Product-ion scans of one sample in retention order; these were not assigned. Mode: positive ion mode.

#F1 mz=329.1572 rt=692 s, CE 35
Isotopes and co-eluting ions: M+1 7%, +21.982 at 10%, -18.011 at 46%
98.9839 999
123.0414 165
183.0625 122
255.1199 76
137.0571 70
181.0832 62
197.0782 61
165.0518 39
125.0205 38
97.0648 37
80.0232 36
113.0594 33
123.0800 30
197.1147 28
138.0649 24
153.0912 22
107.0852 21
95.0463 21
111.0436 21
99.0440 21
116.8739 20

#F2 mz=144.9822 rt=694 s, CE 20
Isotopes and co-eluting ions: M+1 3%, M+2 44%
121.9659 999
103.9553 566
62.9289 185
122.0190 148
131.9615 64
144.9818 47
81.0141 35
104.0084 30
88.0755 28

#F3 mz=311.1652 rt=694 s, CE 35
123.0802 999
123.0414 934
97.0645 793
311.1654 682
95.0853 490
111.0800 486
109.1009 474
179.0677 422
121.1008 417
111.0439 363
253.1403 347
95.0489 344
109.0646 334
125.0957 306
93.0697 305
119.0852 303
81.0696 299
233.1537 268
99.0441 254

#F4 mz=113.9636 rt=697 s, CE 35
71.0289 999
80.0341 157
62.0236 104
42.0337 103
82.0136 75
73.0466 61
91.0571 51
58.9976 48
100.0242 45
40.9871 29
43.0177 22
58.0649 21

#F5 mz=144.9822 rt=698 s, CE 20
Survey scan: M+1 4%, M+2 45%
121.9659 999
103.9553 551
62.9288 195
122.0189 132
131.9614 63
144.9818 56
81.0140 27
104.0084 24

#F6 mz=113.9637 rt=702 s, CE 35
71.0288 999
80.0341 176
62.0236 132
42.0337 98
82.0135 68
91.0571 54
58.9976 52
73.0466 48
100.0239 47
40.9871 39
43.0177 30

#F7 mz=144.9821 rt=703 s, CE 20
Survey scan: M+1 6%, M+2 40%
121.9659 999
103.9553 532
62.9288 189
122.0190 115
131.9614 63
144.9819 50
81.0141 30
104.0084 22

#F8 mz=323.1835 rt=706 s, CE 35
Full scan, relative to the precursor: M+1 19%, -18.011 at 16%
123.0801 999
323.1824 957
95.0489 679
209.0778 608
113.0595 603
109.0649 589
97.0645 466
107.0853 463
121.1014 395
265.1046 382
109.1009 353
95.0851 351
119.0853 338
163.0757 330
123.0413 319
57.0334 290
101.0595 272
55.0541 270
304.7224 269
225.0321 265
64.0175 263
193.0286 263
121.0641 262
91.0764 253

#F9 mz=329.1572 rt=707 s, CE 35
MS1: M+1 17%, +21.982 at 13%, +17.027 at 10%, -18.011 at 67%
98.9839 999
123.0414 147
183.0627 110
137.0572 77
197.0781 63
181.0835 58
123.0802 50
255.1199 49
97.0645 41
125.0210 35
95.0465 29
138.0651 28
113.0594 27
165.0520 23
95.0852 21
111.0805 20
90.1145 20
125.0590 20

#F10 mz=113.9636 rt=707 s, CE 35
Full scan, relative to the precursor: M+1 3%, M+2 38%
71.0291 999
80.0344 187
62.0238 111
42.0338 89
82.0138 88
73.0468 65
100.0243 54
91.0574 53
58.9978 37
40.9872 32
43.0178 26

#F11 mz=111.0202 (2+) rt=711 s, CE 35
43.0177 999
55.0541 480
93.0696 259
88.0040 205
115.9639 171
42.0337 167
91.0540 148
88.5029 141
55.0177 120
95.0488 99
113.9634 84
116.9617 80
69.0696 78
83.0489 76
81.0697 69
83.0852 69
97.0093 67
133.9743 60
79.0540 58
67.0541 46
87.0039 45
69.0333 36
83.0602 35
77.0384 35
149.6104 35
56.9647 34
149.6231 32
149.6040 30

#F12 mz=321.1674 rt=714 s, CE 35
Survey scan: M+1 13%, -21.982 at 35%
321.1667 999
123.0803 387
97.0646 320
109.0648 219
95.0853 168
177.0900 156
93.0697 143
109.9773 134
81.9384 134
238.8324 132
135.0811 131

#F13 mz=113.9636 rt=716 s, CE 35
71.0289 999
80.0342 187
42.0337 98
62.0236 87
82.0135 68
73.0466 52
100.0241 45
58.9977 42
91.0572 41
43.0177 39
40.9871 33
55.0540 22
41.0384 21

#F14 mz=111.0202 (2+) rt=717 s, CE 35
43.0177 999
55.0541 410
93.0697 244
88.0040 181
88.5030 166
91.0540 146
42.0337 144
115.9639 138
95.0489 123
149.6097 93
55.0176 92
81.0696 85
149.6193 78
116.9617 74
83.0853 71
113.9635 70
97.0093 67
69.0697 67
149.6002 61
83.0490 60
79.0540 60
69.0333 53
87.0039 49
67.0540 48
77.0384 47
133.9744 46
149.6279 42
105.0445 29

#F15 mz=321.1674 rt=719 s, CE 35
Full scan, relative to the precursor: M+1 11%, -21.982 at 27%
321.1671 999
123.0802 366
97.0647 303
109.0647 187
111.0440 178
135.0804 168
93.0698 161
120.9304 159
219.8189 156
81.0696 152
316.6703 143
116.9245 135

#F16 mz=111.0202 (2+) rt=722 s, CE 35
43.0177 999
55.0541 477
93.0696 281
88.0040 155
88.5030 154
91.0540 141
115.9639 138
42.0337 106
55.0177 101
95.0489 90
83.0854 81
113.9634 71
116.9616 70
79.0540 64
83.0489 60
69.0697 57
69.0333 56
133.9743 52
97.0091 50
81.0697 50
87.0038 49
77.0383 47
87.5056 37
116.9716 34
67.0541 27
90.9476 24
105.0448 23
96.0570 21

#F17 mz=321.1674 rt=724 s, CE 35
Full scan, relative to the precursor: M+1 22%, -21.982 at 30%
321.1672 999
123.0802 304
111.0438 271
113.0595 251
97.0646 228
109.0645 226
121.1012 217
121.0649 214
111.0802 188
119.0853 162
177.0888 146
81.9397 133
107.1042 130
57.9118 119

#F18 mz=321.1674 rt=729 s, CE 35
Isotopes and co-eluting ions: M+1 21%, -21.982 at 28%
321.1669 999
123.0804 374
97.0646 308
109.0646 253
81.0697 178
113.0596 178
93.0697 177
111.0801 167
121.1007 153
50.9195 138
163.8414 136
126.0565 133
172.1944 130
85.0643 130
49.9287 130
221.8112 127
139.0371 125
183.1077 123
135.1168 116

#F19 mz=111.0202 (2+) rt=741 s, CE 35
43.0177 999
55.0541 499
93.0696 261
95.0489 123
88.5030 117
91.0540 116
88.0040 115
55.0177 102
83.0853 96
115.9638 93
79.0540 88
42.0337 86
116.9617 73
83.0489 71
81.0697 68
97.0093 57
69.0332 48
69.0696 47
87.0038 46
113.9635 45
67.0540 43
57.0333 43
105.0444 41
77.0383 33
87.5055 27
65.0385 27
133.9743 25
116.9719 24

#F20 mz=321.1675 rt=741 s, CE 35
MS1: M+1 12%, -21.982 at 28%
321.1670 999
123.0802 377
97.0645 376
83.0488 285
113.0594 277
111.0803 225
99.0439 215
109.0645 213
93.0697 185
107.0854 164
119.0853 163
121.1012 153
55.0540 152
125.0958 147
57.0333 128
111.0440 127
147.1164 126
151.8320 124
151.0748 123
125.0597 121
136.9459 118
136.0035 118
71.9009 107

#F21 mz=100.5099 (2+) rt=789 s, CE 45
43.0177 999
60.0442 873
42.0337 88
58.0286 26

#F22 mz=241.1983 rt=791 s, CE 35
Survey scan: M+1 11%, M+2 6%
75.0259 999
93.0364 834
115.0571 78
43.0177 50
116.0524 50
95.0853 45
81.0696 38
121.1009 33
109.1009 29
69.0696 23
123.0801 22
213.1666 21
57.0697 21
55.0541 20

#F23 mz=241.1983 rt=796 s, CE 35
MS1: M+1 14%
75.0258 999
93.0364 904
115.0571 89
116.0523 60
43.0177 40
81.0696 33
121.1009 28
95.0853 28
123.0802 26
69.0697 24
109.1009 24
97.0645 23
57.0697 22
93.0696 21
67.0540 20

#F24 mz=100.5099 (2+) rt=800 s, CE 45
43.0178 999
60.0444 862
42.0338 85
58.0287 35
59.0604 28

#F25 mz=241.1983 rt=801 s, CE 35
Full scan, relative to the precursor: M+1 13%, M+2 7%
75.0258 999
93.0364 888
115.0571 93
116.0523 62
43.0177 37
95.0853 30
121.1009 26
69.0696 24
123.0801 24

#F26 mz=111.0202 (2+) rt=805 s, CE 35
43.0177 999
55.0540 440
93.0696 268
88.5029 183
95.0489 126
91.0540 120
42.0337 96
115.9637 90
83.0853 90
88.0040 90
55.0176 90
116.9617 83
83.0489 79
113.9634 71
81.0697 67
79.0540 62
67.0540 53
69.0333 49
69.0697 45
57.0333 40
77.0384 35
114.9635 31
87.5053 31
87.0041 30
105.0444 29
178.2831 22
79.4976 21

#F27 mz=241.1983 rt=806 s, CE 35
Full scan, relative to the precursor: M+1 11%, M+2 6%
93.0364 999
75.0258 895
116.0523 155
115.0571 101
95.0853 34
43.0177 32
81.0696 25
121.1009 23

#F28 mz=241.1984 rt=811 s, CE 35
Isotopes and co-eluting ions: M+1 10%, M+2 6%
75.0258 999
93.0364 858
115.0571 95
116.0523 63
95.0852 26
43.0177 26
81.0696 22

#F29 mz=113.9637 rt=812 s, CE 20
71.0289 999
80.0341 197
62.0236 109
73.0466 95
91.0571 89
42.0337 64
43.0177 49
82.0135 47
100.0242 21
73.0646 21

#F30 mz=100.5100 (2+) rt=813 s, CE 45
43.0177 999
60.0442 871
42.0337 82
58.0286 37
59.0602 25

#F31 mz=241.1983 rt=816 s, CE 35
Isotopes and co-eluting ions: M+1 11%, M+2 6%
75.0258 999
93.0363 858
115.0571 99
116.0523 63
43.0177 27
95.0853 20

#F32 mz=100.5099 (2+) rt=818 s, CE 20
60.0442 999
43.0177 102

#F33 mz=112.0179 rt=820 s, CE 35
43.0177 999
42.0337 919
44.0211 464
102.8615 331
47.9267 325

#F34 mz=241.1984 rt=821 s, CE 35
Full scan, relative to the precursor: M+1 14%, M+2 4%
75.0258 999
93.0364 808
115.0571 100
116.0524 68
81.0696 21
43.0177 21

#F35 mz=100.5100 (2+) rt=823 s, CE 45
43.0177 999
60.0442 848
42.0337 85
59.0602 33
58.0286 30

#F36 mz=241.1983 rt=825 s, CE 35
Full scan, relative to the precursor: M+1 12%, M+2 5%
75.0258 999
93.0364 799
115.0571 101
116.0523 59
95.0852 23

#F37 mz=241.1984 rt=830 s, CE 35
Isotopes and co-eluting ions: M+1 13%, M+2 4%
75.0259 999
93.0364 859
115.0571 118
116.0523 58
95.0852 24

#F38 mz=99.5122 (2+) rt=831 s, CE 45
43.0177 999
60.0442 873
42.0337 89
59.0602 45
58.0286 38

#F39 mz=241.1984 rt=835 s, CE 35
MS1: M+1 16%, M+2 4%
75.0258 999
93.0364 836
115.0571 117
116.0524 63
95.0852 21
119.0520 21

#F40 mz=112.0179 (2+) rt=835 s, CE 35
88.5030 999
116.9616 630
149.6142 345
43.0177 282
42.0337 269
149.6038 263
149.6241 254
149.5947 131
149.6326 110
55.0540 95
117.9592 87
149.5856 85
124.7310 80
100.0109 79
89.0047 76
121.9469 76
204.2272 74
44.0211 71
89.0017 68
70.9002 68
108.0550 66
117.7601 66
176.0198 65
218.2755 65
156.9103 64
76.5717 64
60.3405 64
80.5073 63

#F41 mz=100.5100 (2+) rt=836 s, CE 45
43.0177 999
60.0442 823
42.0337 81
58.0286 35
59.0602 31

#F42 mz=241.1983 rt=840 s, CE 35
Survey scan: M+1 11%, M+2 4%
75.0258 999
93.0364 724
115.0571 112
116.0523 48
119.0520 22
213.1665 21

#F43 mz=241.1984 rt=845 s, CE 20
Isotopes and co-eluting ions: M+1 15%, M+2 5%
75.0258 999
93.0363 816
241.1980 313
116.0523 58
115.0571 55
213.1666 32
95.0852 22

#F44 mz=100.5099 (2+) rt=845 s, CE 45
43.0177 999
60.0442 816
42.0337 88
59.0602 43
58.0286 38
55.0540 23

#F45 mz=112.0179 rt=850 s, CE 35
43.0177 999
42.0338 399
56.0574 350
55.0541 326
40.0628 311

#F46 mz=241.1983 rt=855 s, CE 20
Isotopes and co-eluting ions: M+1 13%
75.0258 999
93.0364 842
241.1981 324
116.0523 61
115.0571 49
213.1666 31
95.0852 30
109.1009 29
121.1009 27
81.0696 22
123.0801 20

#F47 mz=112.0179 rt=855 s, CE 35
43.0177 999
42.0338 618
44.0211 370
41.0385 328
56.0575 313
76.9611 267
88.0500 265

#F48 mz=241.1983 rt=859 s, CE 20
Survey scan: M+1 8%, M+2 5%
75.0258 999
93.0363 927
241.1980 304
116.0523 80
115.0571 57
213.1666 41
123.0801 34
95.0852 26
109.1009 25
121.1009 23
129.0727 20

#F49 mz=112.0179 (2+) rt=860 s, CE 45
116.9616 999
88.5030 609
149.6100 564
43.0177 504
149.6200 466
149.5999 368
149.6299 299
42.0337 238
149.5910 218
75.9351 172
149.6477 137
89.0017 133
117.9594 128
149.6380 124
134.9724 124
143.3352 121
145.4420 119
55.0176 119
55.0542 117
185.6267 116
49.0890 101
214.0732 101
53.1226 100
44.0211 100
50.0024 100
149.6567 99
45.6256 92
62.5621 90

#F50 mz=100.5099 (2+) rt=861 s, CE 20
60.0442 999
43.0177 138
59.0602 53

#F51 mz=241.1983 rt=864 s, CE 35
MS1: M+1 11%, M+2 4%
75.0259 999
93.0364 856
115.0571 190
116.0523 66
95.0853 46
43.0177 46
119.0521 35
81.0696 32
69.0697 32
55.0541 29
123.0802 27
213.1666 26
121.1009 25
109.1009 24
83.0853 23
67.0540 22
129.0727 21
57.0697 21

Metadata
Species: Homo sapiens
Acquired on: Thermo Orbitrap Fusion Lumos Tribrid
Run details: method: reversed-phase positive mode; material: CAR-T cells; health: leukemia, short-term responder to CD19 CAR T therapy; treatment: untreated control; outcome: Short term responders
Project: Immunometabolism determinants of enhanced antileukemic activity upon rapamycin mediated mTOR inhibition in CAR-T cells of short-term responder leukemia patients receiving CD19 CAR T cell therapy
